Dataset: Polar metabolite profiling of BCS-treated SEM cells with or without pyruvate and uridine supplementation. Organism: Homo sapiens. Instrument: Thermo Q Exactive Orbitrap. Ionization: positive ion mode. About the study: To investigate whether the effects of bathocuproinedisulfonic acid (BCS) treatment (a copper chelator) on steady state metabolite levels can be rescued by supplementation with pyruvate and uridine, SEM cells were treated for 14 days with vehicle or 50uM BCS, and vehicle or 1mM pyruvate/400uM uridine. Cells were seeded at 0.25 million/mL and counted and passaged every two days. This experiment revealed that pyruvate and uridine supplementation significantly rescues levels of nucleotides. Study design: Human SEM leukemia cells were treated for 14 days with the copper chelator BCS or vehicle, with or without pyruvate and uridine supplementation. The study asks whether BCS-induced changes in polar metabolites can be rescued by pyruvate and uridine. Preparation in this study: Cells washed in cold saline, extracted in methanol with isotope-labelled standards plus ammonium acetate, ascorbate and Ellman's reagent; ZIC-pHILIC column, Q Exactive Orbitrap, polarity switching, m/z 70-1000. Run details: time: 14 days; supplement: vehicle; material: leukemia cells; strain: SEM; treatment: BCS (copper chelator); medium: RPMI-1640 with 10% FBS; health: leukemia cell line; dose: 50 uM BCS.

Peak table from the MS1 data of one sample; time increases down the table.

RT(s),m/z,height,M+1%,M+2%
256,130.049,2.7e5,-,-
256,158.190,2.0e5,-,-
256,114.055,8.9e4,-,-
256,151.086,5.2e4,-,-
256,180.101,4.8e4,-,-
256,174.076,4.7e4,-,-
258,446.008,4.1e5,-,-
258,841.939,3.5e5,38,31
258,208.169,6.4e4,-,-
259,335.104,2.1e5,19,-
259,90.108,6.0e4,-,-
259,195.137,4.9e4,-,-
259,258.073,4.4e4,-,-
261,143.081,2.8e5,-,-
261,335.005,1.3e5,-,-
261,763.590,4.6e4,-,-
262,155.081,9.6e4,-,-
262,290.122,7.4e4,-,-
262,149.070,5.4e4,-,-
262,326.252,4.2e4,-,-
262,281.138,4.2e4,-,-
264,355.003,8.3e4,-,-
264,332.148,6.0e4,-,-
264,648.457,5.2e4,-,-
264,400.253,4.9e4,-,-
265,119.035,7.6e4,-,-
265,871.935,4.4e4,-,-
265,180.982,4.2e4,-,-
265,165.113,4.1e4,-,-
265,111.091,4.1e4,-,-
266,137.058,4.0e5,-,-
266,157.097,1.1e5,-,-
266,438.375,5.7e4,-,-
266,304.247,5.5e4,-,-
266,280.161,4.9e4,-,-
266,272.185,4.8e4,-,-
266,134.117,4.1e4,-,-
268,339.342,1.2e5,-,-
268,447.011,6.8e4,-,-
268,141.113,5.6e4,-,-
269,414.027,2.3e5,-,-
269,446.001,2.2e5,-,-
269,140.107,1.1e5,-,-
269,403.302,6.4e4,-,-
271,214.155,7.9e4,-,-
271,90.108,7.3e4,-,-
271,184.096,6.9e4,-,-
271,165.995,5.5e4,-,-
271,216.122,5.2e4,-,-
271,212.954,4.2e4,-,-
272,83.060,2.6e5,-,-
272,112.039,2.6e5,-,-
272,202.107,1.4e5,-,-
272,262.200,7.1e4,-,-
272,146.117,5.6e4,-,-
272,173.092,5.3e4,-,-
272,180.065,4.7e4,-,-
272,327.076,4.2e4,-,-
274,537.165,4.8e4,-,-
275,148.060,5.8e5,-,-
275,289.091,2.1e5,-,-
275,127.039,1.5e5,-,-
275,247.114,8.5e4,-,-
275,239.065,7.8e4,-,-
275,187.107,6.1e4,-,-
275,90.547,5.7e4,-,-
275,215.102,5.5e4,-,-
275,576.002,4.9e4,-,-
275,152.070,4.7e4,-,-
275,175.082,4.5e4,-,-
277,398.974,1.4e5,-,-
277,393.285,9.5e4,-,-
277,758.559,9.2e4,-,-
277,115.086,7.4e4,-,-
277,480.947,6.6e4,-,-
277,388.251,5.6e4,-,-
277,240.151,4.9e4,-,-
277,220.112,4.7e4,-,-
277,246.113,4.4e4,-,-
277,115.050,4.4e4,-,-
278,413.786,9.7e4,-,-
278,811.596,5.3e4,-,-
278,115.063,4.9e4,-,-
278,365.205,4.5e4,-,-
280,338.340,4.0e5,-,-
280,221.121,3.9e5,15,-
280,218.138,1.2e5,-,-
280,396.959,9.1e4,-,-
280,758.211,4.7e4,-,-
280,200.037,4.3e4,-,-
281,413.775,1.3e5,-,-
281,413.950,7.9e4,-,-
281,446.027,7.9e4,-,-
281,445.722,6.2e4,-,-
281,782.560,6.1e4,-,-
281,178.072,5.4e4,-,-
281,384.292,4.5e4,-,-
281,704.569,4.3e4,-,-
281,792.942,4.2e4,-,-
281,392.982,4.1e4,-,-
283,309.125,4.1e4,-,-
284,281.098,2.7e5,-,-
284,199.983,1.4e5,-,-
284,245.094,7.1e4,-,-
284,810.002,5.1e4,-,-
284,196.125,5.0e4,-,-
285,125.071,3.1e5,-,-
285,684.194,5.3e4,-,-
285,168.065,5.2e4,-,-
285,94.065,4.4e4,-,-
288,120.080,4.4e5,-,-
288,330.117,6.7e4,-,-
288,398.008,6.1e4,-,-
288,181.122,4.3e4,-,-
290,198.185,4.3e4,-,-
291,114.091,5.8e5,-,-
291,125.071,5.1e5,10,-
291,241.154,2.2e5,17,-
291,193.083,1.5e5,-,-
291,108.044,5.5e4,-,-
291,151.111,4.5e4,-,-
293,158.117,2.5e5,11,-
293,350.001,1.8e5,-,-
293,159.076,8.8e4,-,-
294,90.108,8.6e4,-,-
294,381.990,8.5e4,-,-
294,215.138,6.8e4,-,-
297,124.086,8.9e4,-,-
297,229.154,5.2e4,-,-
297,207.159,4.5e4,-,-
299,610.978,4.9e4,-,-
300,414.222,1.7e5,-,-
300,414.065,6.8e4,-,-
300,403.002,5.8e4,-,-
300,276.179,4.7e4,-,-
300,294.115,4.1e4,-,-
300,254.107,4.0e4,-,-
302,247.087,5.7e4,-,-
302,398.008,4.4e4,-,-
302,537.165,4.1e4,-,-
303,231.097,1.5e5,-,-
303,152.107,6.7e4,-,-
303,355.004,4.1e4,-,-
305,103.054,1.2e5,-,-
305,176.104,9.9e4,-,-
305,174.106,7.2e4,-,-
305,227.127,4.7e4,-,-
306,166.080,6.5e4,-,-
306,132.065,5.3e4,-,-
306,90.055,5.1e4,-,-
306,354.334,4.2e4,-,-
307,140.079,2.3e5,-,-
307,131.049,1.3e5,-,-
307,190.086,6.4e4,-,-
307,732.997,5.4e4,-,-
307,144.174,4.8e4,-,-
307,207.112,4.7e4,-,-
307,177.119,4.3e4,-,-
309,217.139,1.3e5,-,-
309,492.983,8.6e4,-,-
309,778.963,4.3e4,-,-
310,572.081,1.8e5,-,-
310,158.089,1.8e5,-,-
310,124.085,1.5e5,-,-
310,562.054,9.7e4,-,-
310,114.072,7.8e4,-,-
310,403.302,7.4e4,-,-
310,149.063,6.8e4,-,-
310,98.077,5.7e4,-,-
310,83.058,5.3e4,-,-
310,212.164,5.1e4,-,-
310,138.091,4.0e4,-,-
312,111.081,3.5e5,-,-
312,149.059,2.3e5,-,-
312,118.065,1.6e5,-,-
312,176.121,1.5e5,-,-
312,544.032,1.4e5,-,-
312,169.084,1.2e5,-,-
312,201.086,1.2e5,-,-
312,90.108,1.0e5,-,-
312,178.117,1.0e5,-,-
312,199.116,1.0e5,-,-
312,129.109,8.5e4,-,-
312,91.054,7.4e4,-,-
313,185.091,2.8e5,-,-
313,379.970,2.7e5,-,-
313,413.780,2.3e5,-,-
313,103.500,1.8e5,-,-
313,202.071,1.7e5,-,-
313,610.177,7.2e4,-,-
313,129.065,5.1e4,-,-
313,189.196,4.5e4,-,-
313,196.125,4.5e4,-,-
313,155.081,4.5e4,-,-
313,183.101,4.3e4,-,-
315,140.106,3.3e5,-,-
315,415.970,8.9e4,-,-
315,870.937,6.5e4,-,-
315,414.073,6.2e4,-,-
315,129.098,5.5e4,-,-
